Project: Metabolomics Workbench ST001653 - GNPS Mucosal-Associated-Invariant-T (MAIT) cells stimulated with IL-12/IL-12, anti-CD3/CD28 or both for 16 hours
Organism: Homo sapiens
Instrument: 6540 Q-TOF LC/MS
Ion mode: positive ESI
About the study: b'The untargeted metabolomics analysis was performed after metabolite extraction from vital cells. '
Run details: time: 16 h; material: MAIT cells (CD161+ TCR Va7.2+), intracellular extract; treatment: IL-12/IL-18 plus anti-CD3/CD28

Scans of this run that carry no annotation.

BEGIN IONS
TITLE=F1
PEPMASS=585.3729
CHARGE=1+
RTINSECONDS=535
169.0993 6
184.1697 17
185.1717 2
202.1014 6
284.1830 20
284.3280 2
285.8809 2
328.3516 3
382.9244 4
390.9617 2
412.0727 4
423.0645 8
471.7693 7
487.3607 3
497.2452 4
498.2941 2
548.7412 4
585.3713 100
END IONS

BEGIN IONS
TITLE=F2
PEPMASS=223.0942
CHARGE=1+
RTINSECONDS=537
72.9942 8
108.9367 16
110.0449 26
110.0735 4
120.0814 16
133.9074 28
135.9483 3
137.9615 21
138.9647 17
140.8924 100
140.9104 37
165.9821 48
167.9715 11
182.9575 67
182.9995 9
207.0938 15
207.8089 5
223.0928 24
END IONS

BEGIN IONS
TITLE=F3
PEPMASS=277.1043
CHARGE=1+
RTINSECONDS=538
76.9255 58
82.9442 89
84.0807 36
141.1529 9
145.0145 87
153.0232 37
153.0542 7
168.9913 34
175.8612 21
195.9889 48
196.8558 42
215.1078 10
216.9879 24
217.7561 14
233.0636 12
233.8519 100
233.8931 8
259.8157 14
END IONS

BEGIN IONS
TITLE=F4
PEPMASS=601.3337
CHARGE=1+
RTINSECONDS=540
136.0576 36
195.1140 21
213.1246 10
310.1707 46
407.2244 47
407.8319 8
408.2290 33
409.2320 23
492.0528 13
493.9177 50
493.9658 7
504.2746 12
505.4705 13
547.0357 19
550.1801 25
554.2311 51
564.6539 17
601.3317 100
END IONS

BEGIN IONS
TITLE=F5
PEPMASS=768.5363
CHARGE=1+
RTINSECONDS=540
158.9634 7
163.1689 6
186.8230 4
400.0412 7
576.7825 11
576.8298 1
654.7275 6
684.7347 16
689.8572 8
722.7033 11
723.3582 4
731.4191 2
768.5360 100
END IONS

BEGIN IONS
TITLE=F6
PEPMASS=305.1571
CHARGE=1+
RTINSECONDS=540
84.0431 21
84.0807 42
86.0977 17
100.9902 13
134.8274 19
136.0587 65
136.0917 4
162.8295 21
165.1704 11
171.0351 44
181.0579 22
194.9225 24
202.9107 16
245.0749 17
258.9990 26
259.0308 5
278.2877 6
305.1552 100
END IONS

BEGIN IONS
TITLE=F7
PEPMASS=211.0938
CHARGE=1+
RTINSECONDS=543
66.0439 7
73.9439 89
96.0665 51
107.0837 100
107.1210 8
120.9493 61
123.1126 16
123.9940 9
140.9633 58
140.9876 13
147.0158 21
152.0582 43
152.9581 27
181.0629 85
196.0646 47
200.1637 79
200.2061 7
END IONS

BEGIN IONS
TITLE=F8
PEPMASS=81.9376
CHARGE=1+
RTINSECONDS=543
71.4875 88
71.5363 4
81.9368 100
END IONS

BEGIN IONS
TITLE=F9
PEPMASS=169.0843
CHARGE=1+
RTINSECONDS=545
77.9696 25
77.9886 5
83.9481 72
91.0529 5
96.9356 40
96.9550 84
96.9848 5
104.9568 71
105.0014 5
106.9496 5
120.9511 12
122.9668 100
123.0063 7
124.1094 3
125.0185 38
END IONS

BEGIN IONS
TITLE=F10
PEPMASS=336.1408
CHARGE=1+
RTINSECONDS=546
82.9448 98
82.9837 6
82.9995 5
167.0944 100
167.1550 7
172.8424 5
202.0171 13
202.1037 72
229.2604 10
237.9874 14
245.0936 33
261.1518 18
264.0159 13
275.1683 5
294.8808 16
302.3699 10
319.0202 61
END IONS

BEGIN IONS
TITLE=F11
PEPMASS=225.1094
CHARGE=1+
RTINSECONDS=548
72.0800 28
88.0207 11
98.9602 24
103.0725 57
122.9194 14
122.9434 2
137.9595 4
138.9639 14
178.7891 12
178.8124 2
191.0777 49
191.1414 3
208.2667 3
225.1091 100
END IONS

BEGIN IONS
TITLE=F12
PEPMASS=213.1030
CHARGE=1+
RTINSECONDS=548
84.9573 42
90.0239 17
92.9631 81
94.9810 100
95.0146 7
96.9615 30
102.1104 7
117.0104 29
139.9621 72
140.9134 25
183.8593 42
195.1453 72
213.1058 66
END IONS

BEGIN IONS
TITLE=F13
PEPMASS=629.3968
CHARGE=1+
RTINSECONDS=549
120.0638 24
285.1812 19
302.0798 19
311.1183 20
358.9539 25
409.0111 37
502.7072 12
502.9242 13
534.2205 19
539.6900 26
561.4348 14
568.6374 37
578.1699 13
580.7670 11
584.7168 21
587.9127 23
613.7615 22
629.3960 100
END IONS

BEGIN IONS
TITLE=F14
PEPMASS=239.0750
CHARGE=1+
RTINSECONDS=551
84.9591 24
89.0583 18
96.0506 68
129.1009 20
143.0901 100
143.1180 18
143.1516 6
145.0441 8
157.8471 20
183.0960 29
203.1191 12
205.1435 27
227.1388 47
END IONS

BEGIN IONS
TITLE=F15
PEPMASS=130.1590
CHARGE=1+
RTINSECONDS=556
60.9864 88
61.0161 5
62.9271 48
62.9700 3
74.0950 66
75.0030 89
75.0407 4
77.0391 95
77.0626 9
86.0176 42
86.0521 5
88.9829 15
90.9023 66
90.9202 8
90.9749 17
91.0026 6
91.0645 7
130.1561 100
END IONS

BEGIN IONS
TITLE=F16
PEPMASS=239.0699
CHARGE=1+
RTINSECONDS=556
84.0791 30
84.9583 40
90.0595 100
93.0669 26
121.0606 40
125.9985 28
145.0476 70
148.0276 23
151.0707 53
152.0660 62
156.0101 40
156.8914 23
156.9040 15
180.9180 55
189.8727 64
195.9184 18
202.1060 24
219.7983 31
END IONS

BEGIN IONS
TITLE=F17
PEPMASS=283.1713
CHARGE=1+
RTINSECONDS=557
86.0598 14
89.0584 100
133.0852 26
168.1374 7
179.0318 5
187.9980 4
188.1144 18
190.0828 8
191.0769 3
200.1380 7
224.9128 19
225.0742 17
265.1382 7
266.8684 16
END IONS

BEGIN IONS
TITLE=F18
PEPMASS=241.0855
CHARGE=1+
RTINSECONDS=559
81.0684 24
102.0922 100
102.1357 5
108.0412 41
108.0863 3
112.0754 26
119.0842 27
119.1222 4
120.0419 22
123.1149 33
134.9118 26
137.8801 7
162.0224 34
162.9105 14
169.0860 9
186.2086 7
196.9153 7
222.9255 5
END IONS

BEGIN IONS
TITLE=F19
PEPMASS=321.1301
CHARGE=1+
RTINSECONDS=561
70.0656 43
100.9917 89
107.0839 51
120.9902 25
143.8916 56
145.0168 59
149.0447 38
189.0414 100
214.1472 30
233.0691 100
250.1391 21
256.8445 44
266.1900 19
277.0925 29
288.8364 29
303.1406 43
304.1457 88
321.1263 75
END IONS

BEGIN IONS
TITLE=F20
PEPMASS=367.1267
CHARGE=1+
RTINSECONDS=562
136.0585 9
142.9477 14
145.0190 11
176.0632 10
187.1427 9
189.0428 39
190.0442 7
215.0538 8
233.0678 68
234.0648 11
237.8199 13
254.9014 7
259.0849 31
267.0627 7
277.0947 91
278.0977 10
321.1218 100
350.7879 7
END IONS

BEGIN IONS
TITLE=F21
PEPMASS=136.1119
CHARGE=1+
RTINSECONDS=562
67.9340 47
80.0478 23
80.0656 4
83.0502 20
84.9376 50
84.9666 3
91.0522 46
93.0435 46
93.0584 100
93.0981 6
94.0382 14
97.0922 6
110.0586 34
110.0809 3
120.9522 7
121.0363 23
121.0855 3
136.1137 94
END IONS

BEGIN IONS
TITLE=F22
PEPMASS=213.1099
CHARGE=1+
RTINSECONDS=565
70.0647 43
83.0466 9
91.0519 60
92.9655 23
95.0086 19
96.9602 100
97.0727 23
108.9612 53
123.1132 22
128.9835 72
134.1422 10
136.9286 30
137.9624 27
139.0736 45
140.9164 37
153.0462 20
171.0545 91
199.8505 75
END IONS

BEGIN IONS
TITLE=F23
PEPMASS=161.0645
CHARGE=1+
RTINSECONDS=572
73.0128 100
73.0563 5
82.9815 7
84.0037 33
84.0464 5
86.0181 27
95.0259 46
98.9742 24
99.0041 5
100.9902 100
101.0292 5
101.0460 3
122.0572 6
139.0505 33
145.0187 34
145.1860 23
145.8245 6
END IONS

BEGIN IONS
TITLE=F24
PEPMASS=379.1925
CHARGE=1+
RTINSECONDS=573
93.0701 31
123.1191 10
124.0835 32
130.0870 19
136.0588 32
153.0641 50
155.0536 12
169.0133 13
200.9769 10
217.0471 26
231.1812 31
268.0203 29
306.9876 24
331.3912 14
338.1870 19
349.1719 30
362.8343 13
379.1931 100
END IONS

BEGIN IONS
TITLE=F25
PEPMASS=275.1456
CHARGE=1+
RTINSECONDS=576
99.0436 36
113.0019 4
118.9186 50
118.9663 4
136.0609 42
145.0165 24
146.0199 7
187.9044 10
200.9237 22
201.1090 5
216.8946 11
217.8589 28
217.8878 6
224.1688 2
226.9249 9
255.8880 6
260.9279 9
275.1438 100
END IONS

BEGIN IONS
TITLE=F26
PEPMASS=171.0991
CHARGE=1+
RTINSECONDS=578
71.9275 35
72.9347 41
80.9982 24
81.0962 55
85.0634 42
85.9415 19
90.9042 55
90.9804 93
96.9617 100
99.9668 45
100.9312 17
112.0197 10
122.9662 52
123.1270 12
125.8752 10
130.9303 27
131.9324 69
138.9651 38
END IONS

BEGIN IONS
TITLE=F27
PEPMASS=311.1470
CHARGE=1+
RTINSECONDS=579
97.9887 42
133.0843 58
140.1424 15
161.9867 42
177.9678 36
212.0108 30
212.1284 6
212.1405 11
225.2221 11
228.8154 65
228.8746 4
228.8919 3
279.8636 15
282.9471 11
311.1432 100
END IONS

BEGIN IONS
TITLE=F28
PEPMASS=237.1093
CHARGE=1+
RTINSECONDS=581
84.0781 37
84.8740 14
112.9694 72
112.9875 16
113.0086 4
116.9459 42
134.0943 49
134.1311 4
137.0585 29
140.9622 100
142.9388 10
150.9843 68
153.0024 29
153.0269 4
169.1218 8
181.0166 26
221.0801 19
237.1069 21
END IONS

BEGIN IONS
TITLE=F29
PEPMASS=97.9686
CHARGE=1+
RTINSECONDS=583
98.0586 100
98.1030 7
END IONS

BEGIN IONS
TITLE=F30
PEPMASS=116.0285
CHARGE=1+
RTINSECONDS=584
60.9550 39
88.0130 88
88.0532 3
88.9807 100
89.0079 8
90.9931 27
END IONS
